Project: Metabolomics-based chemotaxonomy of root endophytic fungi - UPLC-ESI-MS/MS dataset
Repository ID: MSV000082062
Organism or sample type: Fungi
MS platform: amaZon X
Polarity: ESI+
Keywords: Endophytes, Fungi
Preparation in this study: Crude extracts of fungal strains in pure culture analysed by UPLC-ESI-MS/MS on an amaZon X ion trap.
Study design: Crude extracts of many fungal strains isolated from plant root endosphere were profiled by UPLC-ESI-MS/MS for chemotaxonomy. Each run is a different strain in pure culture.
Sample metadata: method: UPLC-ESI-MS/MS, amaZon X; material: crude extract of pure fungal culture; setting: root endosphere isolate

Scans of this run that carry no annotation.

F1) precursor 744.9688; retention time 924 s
664.2891 100
665.3113 65
727.4957 51
742.8919 45
664.4870 41
665.4437 27
461.0222 26
725.4185 26
535.1155 25
608.2042 23

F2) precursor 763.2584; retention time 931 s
682.3459 100
681.7473 79
744.3896 68
529.3210 63
743.4671 63
350.9281 56
761.6784 53
688.4277 53
480.2156 49
685.2155 47

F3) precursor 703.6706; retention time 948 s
623.4409 100
396.3344 93
570.3127 72
503.9906 68
532.3344 62
621.3505 49
622.3057 47
686.5223 42
569.4723 42
672.4430 40

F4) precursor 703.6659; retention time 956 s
283.2407 100
419.0220 80
378.9597 69
201.8343 67
282.3347 56
408.0842 55
429.0215 49
239.0212 46
271.0226 46
229.0217 37

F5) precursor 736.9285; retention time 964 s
456.1904 100
480.1799 48
474.2084 41
457.2300 23
538.3491 22
498.2874 20
236.0645 20
481.2014 16
556.4166 12
475.2366 12

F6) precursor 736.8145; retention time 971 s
456.2413 100
615.3570 64
480.1378 48
474.1949 46
616.3934 30
457.1416 22
481.1624 19
498.2010 17
235.9582 15
538.3809 10

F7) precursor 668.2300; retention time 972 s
587.3209 100
586.3353 24
588.3190 13
589.1878 4
530.2414 3
531.1848 3
589.4285 2
650.8392 2
663.3970 2

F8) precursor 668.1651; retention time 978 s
587.2502 100
588.3430 79
586.3876 47
412.0324 34
610.3655 32
584.0850 29
517.9916 28
511.2242 27
286.9904 25
303.0213 22

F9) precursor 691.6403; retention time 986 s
571.3273 100
572.3513 29
573.3123 13
611.3347 8
411.1471 4
406.1164 3
527.4622 3
587.2321 3
282.9281 3
675.4248 3

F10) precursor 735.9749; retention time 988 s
615.3629 100
616.3602 51
456.1720 19
617.4180 9
480.2121 5
618.4489 4
612.4373 4
653.3866 3
457.1717 3
527.2053 3

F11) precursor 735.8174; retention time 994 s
615.3710 100
616.3656 28
617.4034 10
456.1848 5
655.3575 4
491.1158 3
480.2202 3
308.9280 3
636.3666 3
498.2371 2

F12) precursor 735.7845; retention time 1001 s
615.3506 100
616.3571 31
617.3081 10
586.3665 5
456.2538 4
352.9909 4
498.1471 3
474.2097 3
494.0528 3
617.4629 3

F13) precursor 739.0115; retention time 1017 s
558.4387 100
559.4097 37
576.3948 32
276.0969 25
259.1015 22
560.4751 18
300.1077 12
737.4575 11
557.5358 9
561.5107 8

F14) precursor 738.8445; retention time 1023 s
558.3951 100
276.1451 46
559.4086 45
576.4122 38
259.1008 28
560.4521 24
577.4194 13
277.1492 9
561.5488 7
300.1446 6

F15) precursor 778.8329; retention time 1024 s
496.1483 100
760.5717 30
598.5052 28
617.3611 22
497.1147 21
616.4954 18
759.2361 17
463.1098 16
506.1198 14
761.1774 13

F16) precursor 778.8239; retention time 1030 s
496.1067 100
497.0945 59
599.5071 50
760.4919 38
598.3625 35
506.1029 29
695.3005 28
761.3990 26
616.3984 26
762.3288 22

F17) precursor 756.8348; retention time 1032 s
738.5198 100
739.4904 57
576.4906 24
577.3883 14
558.4290 2

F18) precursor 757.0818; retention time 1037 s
738.5205 100
739.4749 41
576.4402 29
577.4072 10
738.0851 5
578.4480 3
737.5441 3
740.4863 2
559.3959 2

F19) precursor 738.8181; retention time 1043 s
558.3936 100
276.1389 37
576.4564 32
560.4888 21
559.3417 21
259.1102 20
559.5159 15
577.5180 13
300.1247 11
396.0937 8

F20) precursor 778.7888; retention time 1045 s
769.7746 100
461.1785 73
475.1155 72
496.1201 61
616.5137 57
762.5291 56
723.3969 52
760.4479 51
761.5088 49
759.5078 41

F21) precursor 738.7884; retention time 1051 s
558.5020 100
558.3097 91
276.1604 75
559.3821 48
577.3878 34
576.4580 31
259.1096 26
560.4603 20
457.1303 19
396.1425 14

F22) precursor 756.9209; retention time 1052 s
738.4761 100
739.4953 47
576.5139 29
739.2033 8
577.1492 6
577.5647 6
737.4036 5
665.6157 4
595.2169 4
740.6252 4

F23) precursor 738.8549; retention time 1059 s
558.3425 100
576.4005 62
276.1110 46
560.4893 37
577.5360 26
561.7433 22
260.1314 21
475.3031 20
692.4282 20
678.2718 14
